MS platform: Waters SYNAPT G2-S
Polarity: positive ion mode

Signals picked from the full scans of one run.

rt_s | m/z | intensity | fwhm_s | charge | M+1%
358 | 704.855 | 5.3e5 | 21 | 1 | 38
358 | 712.364 | 4.4e4 | 30 | - | -
358 | 583.292 | 4.3e4 | 13 | - | -
358 | 641.520 | 3.6e4 | 13 | - | -
358 | 832.922 | 3.4e4 | 18 | - | -
358 | 801.772 | 2.8e4 | 13 | - | -
358 | 801.649 | 2.1e4 | 16 | - | -
358 | 801.524 | 1.6e4 | 25 | - | -
358 | 766.374 | 9.1e3 | 21 | - | -
358 | 801.395 | 9.1e3 | 16 | - | -
362 | 683.506 | 6.3e4 | 30 | - | -
362 | 843.418 | 3.6e4 | 34 | - | -
362 | 821.408 | 1.8e4 | 21 | - | -
362 | 845.421 | 1.2e4 | 26 | - | -
367 | 783.402 | 2.3e4 | 18 | - | -
367 | 777.397 | 1.4e4 | 34 | - | -
376 | 787.404 | 2.1e4 | 22 | - | -
376 | 831.040 | 1.8e4 | 30 | - | -
376 | 813.416 | 1.4e4 | 22 | - | -
376 | 839.437 | 1.3e4 | 22 | - | -
376 | 797.406 | 1.1e4 | 47 | - | -
376 | 829.543 | 1.0e4 | 30 | - | -
380 | 182.080 | 1.7e4 | 13 | - | -
380 | 841.429 | 1.1e4 | 27 | - | -
380 | 833.425 | 9.0e3 | 39 | 1 | 81
384 | 794.409 | 2.1e4 | 25 | - | -
384 | 814.416 | 1.5e4 | 30 | - | -
384 | 847.150 | 1.3e4 | 30 | - | -
384 | 750.387 | 1.1e4 | 25 | 2 | 78
384 | 787.238 | 1.0e4 | 21 | - | -
384 | 775.396 | 7.9e3 | 30 | - | -
389 | 781.139 | 1.2e4 | 18 | - | -
393 | 785.415 | 3.9e4 | 21 | - | -
406 | 811.569 | 1.0e4 | 56 | - | -
422 | 229.142 | 6.2e3 | 17 | - | -
427 | 755.472 | 9.7e3 | 21 | - | -
431 | 261.109 | 1.6e4 | 17 | - | -
436 | 373.272 | 7.3e4 | 16 | 1 | 25
436 | 337.251 | 1.5e4 | 25 | - | -
436 | 277.140 | 6.7e3 | 25 | - | -
436 | 206.113 | 5.9e3 | 25 | - | -
440 | 288.288 | 2.4e4 | 16 | - | -
440 | 462.276 | 1.9e4 | 21 | - | -
440 | 484.290 | 1.8e4 | 21 | 2 | 47
440 | 440.264 | 1.4e4 | 21 | - | -
440 | 506.805 | 9.0e3 | 21 | - | -
443 | 250.177 | 2.1e4 | 16 | - | -
443 | 462.262 | 4.7e3 | 25 | - | -
448 | 601.362 | 1.9e4 | 14 | 1 | 26
448 | 645.386 | 9.9e3 | 26 | 2 | 59
448 | 623.875 | 9.9e3 | 26 | - | -
452 | 355.262 | 1.7e5 | 21 | 1 | 24
452 | 431.274 | 6.4e4 | 21 | - | -
457 | 652.394 | 1.3e4 | 14 | 2 | 73
465 | 616.173 | 4.9e5 | 30 | 1 | 37
465 | 614.178 | 2.3e4 | 30 | 1 | 39
465 | 684.160 | 1.2e4 | 30 | 1 | 44
465 | 638.154 | 7.3e3 | 38 | 1 | 48
465 | 557.160 | 5.2e3 | 21 | - | -
469 | 513.309 | 1.5e4 | 17 | - | -
473 | 630.382 | 2.0e4 | 12 | - | -
473 | 469.284 | 1.6e4 | 17 | - | -
473 | 447.272 | 1.4e4 | 30 | 2 | 42
473 | 425.258 | 1.4e4 | 25 | - | -
473 | 783.501 | 8.4e3 | 30 | - | -
473 | 827.525 | 7.9e3 | 12 | - | -
473 | 674.909 | 6.8e3 | 26 | - | -
473 | 718.432 | 6.1e3 | 17 | - | -
473 | 471.944 | 5.5e3 | 26 | - | -
473 | 653.399 | 5.4e3 | 38 | - | -
473 | 627.905 | 4.9e3 | 25 | - | -
478 | 542.331 | 4.6e4 | 14 | 2 | 59
478 | 564.343 | 4.0e4 | 17 | 2 | 58
478 | 586.356 | 2.9e4 | 16 | 2 | 60
478 | 608.871 | 1.4e4 | 12 | 2 | 51
478 | 505.964 | 1.1e4 | 42 | 3 | 123
478 | 583.879 | 6.1e3 | 30 | 2 | 50
478 | 605.892 | 5.1e3 | 25 | - | -
481 | 476.292 | 5.2e4 | 12 | 2 | 50
481 | 498.305 | 5.1e4 | 21 | 2 | 55
481 | 659.403 | 4.8e4 | 12 | 2 | 66
481 | 520.317 | 4.7e4 | 21 | 2 | 55
481 | 681.918 | 2.4e4 | 17 | - | -
481 | 461.941 | 1.5e4 | 21 | - | -
481 | 476.616 | 1.5e4 | 17 | 3 | 68
481 | 656.924 | 1.3e4 | 37 | 2 | 75
481 | 667.394 | 1.2e4 | 17 | - | -
481 | 678.938 | 1.0e4 | 25 | 2 | 71
481 | 491.625 | 9.7e3 | 17 | - | -
481 | 689.409 | 7.7e3 | 17 | - | -
481 | 704.433 | 7.6e3 | 14 | - | -
481 | 528.306 | 6.6e3 | 21 | - | -
481 | 700.952 | 4.8e3 | 14 | - | -
486 | 593.365 | 1.0e5 | 21 | 2 | 59
486 | 615.378 | 7.1e4 | 17 | 2 | 61
486 | 637.389 | 5.6e4 | 17 | 2 | 57
486 | 432.267 | 3.1e4 | 14 | - | -
486 | 454.279 | 3.0e4 | 21 | - | -
486 | 510.638 | 2.7e4 | 22 | 3 | 82
486 | 525.314 | 2.5e4 | 22 | 1 | 17
486 | 568.874 | 2.3e4 | 22 | 2 | 57
486 | 579.340 | 2.1e4 | 22 | 1 | 27
486 | 612.900 | 1.8e4 | 26 | 2 | 65
486 | 539.987 | 1.7e4 | 42 | 3 | 92
486 | 601.355 | 1.4e4 | 12 | - | -
486 | 554.662 | 1.4e4 | 30 | 3 | 79
486 | 634.913 | 1.2e4 | 30 | 2 | 80
486 | 798.490 | 8.9e3 | 17 | - | -
486 | 751.985 | 8.8e3 | 22 | - | -
486 | 604.387 | 8.6e3 | 17 | - | -
486 | 626.399 | 8.5e3 | 35 | 2 | 57
486 | 432.590 | 6.3e3 | 25 | - | -
486 | 515.967 | 6.2e3 | 38 | - | -
486 | 100.957 | 5.4e3 | 94 | - | -
490 | 527.326 | 1.2e5 | 12 | 2 | 52
490 | 549.338 | 1.2e5 | 21 | 2 | 54
490 | 571.352 | 1.0e5 | 14 | 2 | 57
490 | 688.425 | 7.9e4 | 12 | 2 | 75
490 | 710.438 | 5.8e4 | 17 | 2 | 71
490 | 466.613 | 3.6e4 | 12 | 3 | 75
490 | 481.288 | 3.4e4 | 17 | 3 | 81
490 | 732.450 | 3.2e4 | 14 | 2 | 74
490 | 495.963 | 2.7e4 | 17 | 3 | 78
490 | 574.012 | 2.6e4 | 21 | 3 | 81
490 | 685.946 | 2.5e4 | 12 | - | -
490 | 754.464 | 2.4e4 | 17 | - | -
490 | 546.861 | 2.0e4 | 22 | - | -
490 | 588.685 | 1.9e4 | 30 | 3 | 98
490 | 696.415 | 1.8e4 | 22 | - | -
490 | 707.959 | 1.6e4 | 21 | 2 | 81
490 | 603.360 | 1.6e4 | 30 | 3 | 90
490 | 538.346 | 1.1e4 | 22 | - | -
490 | 729.972 | 1.1e4 | 26 | - | -
490 | 618.035 | 1.0e4 | 35 | 3 | 79
490 | 699.444 | 1.0e4 | 35 | 2 | 80
490 | 632.710 | 7.4e3 | 39 | 3 | 102
490 | 721.462 | 7.4e3 | 30 | - | -
490 | 564.999 | 4.9e3 | 35 | - | -
495 | 622.386 | 1.8e5 | 13 | 2 | 62
495 | 644.399 | 1.4e5 | 16 | 2 | 63
495 | 483.301 | 8.9e4 | 13 | - | -
495 | 666.412 | 8.3e4 | 16 | 2 | 67
495 | 505.311 | 8.3e4 | 39 | - | -
495 | 529.985 | 4.9e4 | 16 | 3 | 80
495 | 783.485 | 3.9e4 | 25 | 2 | 74
495 | 641.920 | 3.7e4 | 21 | 2 | 70
495 | 544.660 | 3.7e4 | 21 | 3 | 74
495 | 652.389 | 3.3e4 | 25 | 2 | 47
495 | 559.335 | 2.6e4 | 35 | 3 | 83
495 | 663.933 | 2.4e4 | 25 | 2 | 81
495 | 805.498 | 2.2e4 | 16 | 2 | 72
495 | 451.938 | 2.2e4 | 21 | 3 | 66
495 | 611.392 | 2.1e4 | 34 | - | -
495 | 622.710 | 1.9e4 | 26 | 3 | 92
495 | 633.407 | 1.9e4 | 16 | - | -
495 | 758.994 | 1.8e4 | 26 | - | -
495 | 674.401 | 1.6e4 | 17 | - | -
495 | 655.420 | 1.4e4 | 21 | - | -
495 | 637.717 | 1.4e4 | 39 | - | -
495 | 650.403 | 1.1e4 | 30 | - | -
495 | 828.009 | 1.1e4 | 39 | 2 | 56
495 | 520.639 | 9.9e3 | 38 | - | -
495 | 791.477 | 9.5e3 | 21 | 2 | 61
495 | 621.391 | 8.6e3 | 30 | - | -
495 | 139.988 | 7.8e3 | 144 | - | -
499 | 578.360 | 2.1e5 | 21 | 2 | 57
499 | 600.373 | 1.7e5 | 18 | 2 | 63
499 | 717.446 | 1.1e5 | 13 | 2 | 74
499 | 739.459 | 7.8e4 | 18 | 2 | 72
499 | 485.961 | 5.6e4 | 13 | 3 | 80
499 | 761.472 | 5.4e4 | 21 | 2 | 77
499 | 500.636 | 5.2e4 | 21 | 3 | 81
499 | 515.311 | 5.0e4 | 16 | 3 | 81
499 | 608.364 | 4.9e4 | 26 | - | -
499 | 578.684 | 4.1e4 | 13 | 3 | 89
499 | 597.895 | 4.0e4 | 26 | - | -
499 | 575.882 | 4.0e4 | 13 | - | -
499 | 593.693 | 3.2e4 | 18 | - | -
499 | 714.967 | 3.2e4 | 13 | - | -
499 | 736.981 | 2.4e4 | 26 | 2 | 74
499 | 608.033 | 2.4e4 | 34 | - | -
499 | 567.366 | 2.2e4 | 21 | - | -
499 | 589.382 | 2.0e4 | 26 | - | -
499 | 706.455 | 2.0e4 | 26 | - | -
499 | 491.287 | 1.4e4 | 13 | - | -
499 | 747.451 | 1.3e4 | 30 | - | -
499 | 608.701 | 1.1e4 | 35 | - | -
499 | 726.440 | 1.0e4 | 37 | - | -
499 | 560.336 | 7.5e3 | 35 | - | -
499 | 252.162 | 7.0e3 | 39 | - | -
499 | 771.467 | 6.8e3 | 47 | - | -
499 | 652.728 | 6.2e3 | 34 | - | -
503 | 673.420 | 1.9e5 | 21 | 2 | 72
503 | 534.334 | 1.8e5 | 13 | 2 | 52
503 | 556.347 | 1.7e5 | 25 | - | -
503 | 695.433 | 1.3e5 | 16 | 2 | 67
503 | 534.658 | 6.0e4 | 16 | 3 | 79
503 | 670.942 | 5.4e4 | 25 | 2 | 72
503 | 549.667 | 5.2e4 | 21 | 3 | 52
503 | 471.285 | 4.8e4 | 21 | 3 | 72
